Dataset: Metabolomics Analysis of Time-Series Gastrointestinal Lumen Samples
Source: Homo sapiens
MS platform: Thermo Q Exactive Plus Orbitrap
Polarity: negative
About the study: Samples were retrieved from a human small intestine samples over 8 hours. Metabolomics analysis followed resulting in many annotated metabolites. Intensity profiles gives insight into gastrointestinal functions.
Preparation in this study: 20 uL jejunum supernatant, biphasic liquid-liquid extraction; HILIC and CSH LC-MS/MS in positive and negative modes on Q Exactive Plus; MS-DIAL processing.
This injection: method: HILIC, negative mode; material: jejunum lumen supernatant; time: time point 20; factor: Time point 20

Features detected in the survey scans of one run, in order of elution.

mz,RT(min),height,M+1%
105.016,3.09,7.3e4,-
89.023,3.10,3.3e5,-
144.922,3.10,6.0e5,-
112.984,3.10,5.1e5,-
133.990,3.10,2.7e5,-
92.926,3.10,2.6e5,-
183.081,3.11,8.3e4,-
112.984,3.12,4.8e5,-
103.038,3.12,2.4e5,-
140.984,3.12,1.1e5,-
144.922,3.12,6.0e5,-
89.023,3.12,3.2e5,-
94.923,3.12,1.8e5,-
135.009,3.12,9.2e4,-
116.919,3.12,1.3e5,-
134.059,3.12,1.1e5,9
116.927,3.12,3.6e5,-
236.008,3.12,1.7e5,12
246.037,3.12,1.2e5,-
89.004,3.12,9.2e4,-
94.923,3.13,1.7e5,-
85.003,3.14,1.1e5,-
132.866,3.16,3.5e5,-
92.926,3.16,2.8e5,-
94.923,3.16,1.8e5,-
105.016,3.16,9.5e4,-
102.955,3.16,9.5e4,-
116.919,3.16,1.5e5,-
89.023,3.17,3.2e5,-
92.926,3.18,2.7e5,-
112.984,3.18,4.9e5,-
144.922,3.19,5.9e5,-
98.937,3.19,9.3e4,-
116.927,3.20,3.6e5,-
103.038,3.21,2.6e5,-
92.926,3.22,2.6e5,-
98.938,3.22,8.4e4,-
102.955,3.22,1.0e5,-
85.003,3.22,7.9e4,-
190.053,3.23,5.9e5,-
116.927,3.23,3.6e5,-
92.926,3.23,2.4e5,-
89.004,3.23,7.4e4,-
112.984,3.24,4.7e5,-
92.926,3.24,2.8e5,-
103.038,3.24,2.5e5,-
85.003,3.25,9.6e4,-
116.927,3.26,3.6e5,-
132.866,3.26,3.5e5,-
92.926,3.26,2.8e5,-
94.923,3.26,2.1e5,-
75.007,3.26,8.8e4,-
119.945,3.27,1.1e5,-
102.955,3.27,1.0e5,-
230.996,3.27,8.9e4,-
264.087,3.28,1.3e5,-
140.984,3.28,1.1e5,-
153.018,3.28,8.0e4,-
112.984,3.30,5.1e5,-
103.038,3.30,2.5e5,-
144.922,3.30,5.9e5,-
101.932,3.30,2.4e5,-
264.046,3.31,9.6e4,14
144.922,3.32,5.8e5,-
112.984,3.32,5.0e5,-
116.927,3.32,4.0e5,-
92.927,3.32,1.8e5,-
274.075,3.32,8.7e4,-
166.035,3.32,6.5e4,-
290.062,3.33,6.9e4,12
89.023,3.33,3.2e5,-
132.866,3.34,3.5e5,-
265.040,3.34,3.2e5,11
228.069,3.34,8.0e4,17
75.007,3.34,7.7e4,-
153.040,3.35,3.7e5,-
110.034,3.36,8.6e4,-
89.023,3.36,3.3e5,-
103.038,3.36,2.3e5,-
281.024,3.36,7.3e4,-
144.922,3.37,5.8e5,-
240.138,3.37,2.9e5,14
264.034,3.37,9.5e4,-
153.040,3.37,4.3e5,7
132.866,3.37,3.7e5,-
116.919,3.37,1.3e5,-
110.034,3.37,1.1e5,-
89.004,3.38,7.2e4,-
415.083,3.38,7.2e4,15
254.005,3.38,2.2e5,-
197.043,3.38,1.0e5,-
98.938,3.38,1.0e5,-
102.955,3.39,6.7e4,-
256.002,3.41,7.1e4,-
112.984,3.42,5.0e5,-
116.927,3.42,3.6e5,-
101.932,3.42,2.5e5,-
152.034,3.42,1.7e5,-
85.003,3.42,9.4e4,-
132.866,3.44,3.5e5,-
144.922,3.45,5.8e5,-
112.984,3.45,4.8e5,-
101.932,3.45,2.4e5,-
89.023,3.45,3.4e5,-
75.007,3.45,8.2e4,-
102.955,3.45,7.8e4,-
144.922,3.47,5.8e5,-
112.984,3.47,4.8e5,-
132.866,3.48,3.5e5,-
89.004,3.48,8.0e4,-
94.923,3.48,1.7e5,-
188.091,3.48,1.5e5,-
116.919,3.48,1.5e5,-
134.893,3.48,1.3e5,-
102.955,3.48,9.3e4,-
116.927,3.48,4.0e5,-
92.926,3.48,2.5e5,-
119.945,3.48,1.1e5,-
96.958,3.48,7.7e4,-
317.113,3.48,6.7e4,21
144.922,3.49,5.7e5,-
138.986,3.49,6.4e4,-
116.919,3.50,1.3e5,-
103.038,3.50,2.2e5,-
112.984,3.50,4.6e5,-
116.927,3.50,3.8e5,-
132.866,3.50,3.2e5,-
94.923,3.50,1.7e5,-
96.958,3.52,1.2e5,-
85.003,3.52,9.9e4,-
239.077,3.53,9.2e4,10
116.927,3.54,3.9e5,-
92.926,3.54,2.7e5,-
98.938,3.54,9.5e4,-
275.054,3.54,9.4e4,-
112.984,3.54,4.6e5,-
132.866,3.54,3.4e5,-
103.038,3.57,1.8e5,-
218.102,3.58,4.9e5,12
121.028,3.58,7.1e4,-
116.927,3.58,3.6e5,-
94.923,3.59,1.2e5,-
85.003,3.59,1.0e5,-
112.984,3.60,4.6e5,-
515.303,3.60,2.2e5,29
144.922,3.60,5.5e5,-
96.958,3.61,1.0e5,-
116.927,3.61,3.6e5,-
92.926,3.61,1.5e5,-
140.984,3.62,1.0e5,-
116.927,3.64,3.4e5,-
132.866,3.64,3.3e5,-
98.938,3.64,9.3e4,-
94.923,3.65,9.3e4,-
144.922,3.66,5.9e5,-
140.984,3.66,1.0e5,-
96.958,3.69,1.1e5,-
112.984,3.70,4.7e5,-
140.984,3.70,1.0e5,-
94.923,3.70,1.0e5,-
116.927,3.70,3.5e5,-
103.038,3.70,1.6e5,-
140.984,3.72,9.9e4,-
112.984,3.72,4.6e5,-
101.932,3.72,2.3e5,-
144.922,3.73,5.9e5,-
132.866,3.73,3.2e5,-
197.067,3.73,1.4e5,-
144.922,3.74,5.6e5,-
116.927,3.74,3.6e5,-
132.866,3.74,3.1e5,-
134.893,3.74,1.3e5,-
94.923,3.74,1.1e5,-
132.866,3.75,3.3e5,-
140.984,3.75,1.0e5,-
112.984,3.76,4.5e5,-
96.958,3.76,1.1e5,-
137.034,3.77,2.9e5,-
84.007,3.77,2.3e5,-
85.003,3.77,1.1e5,-
144.922,3.78,5.7e5,-
89.023,3.78,3.1e5,-
93.044,3.78,6.5e4,-
144.922,3.80,5.8e5,-
89.023,3.80,3.2e5,-
137.034,3.80,2.7e5,-
132.866,3.80,3.2e5,-
484.263,3.80,7.0e4,-
113.925,3.80,6.5e4,-
98.938,3.81,9.8e4,-
482.266,3.82,2.3e5,29
514.277,3.82,7.5e4,-
509.285,3.82,9.7e4,-
116.927,3.83,3.5e5,-
132.866,3.83,3.5e5,-
89.004,3.83,6.4e4,-
144.922,3.84,6.0e5,-
103.038,3.84,1.4e5,-
504.248,3.84,1.3e5,30
448.296,3.84,1.1e5,-
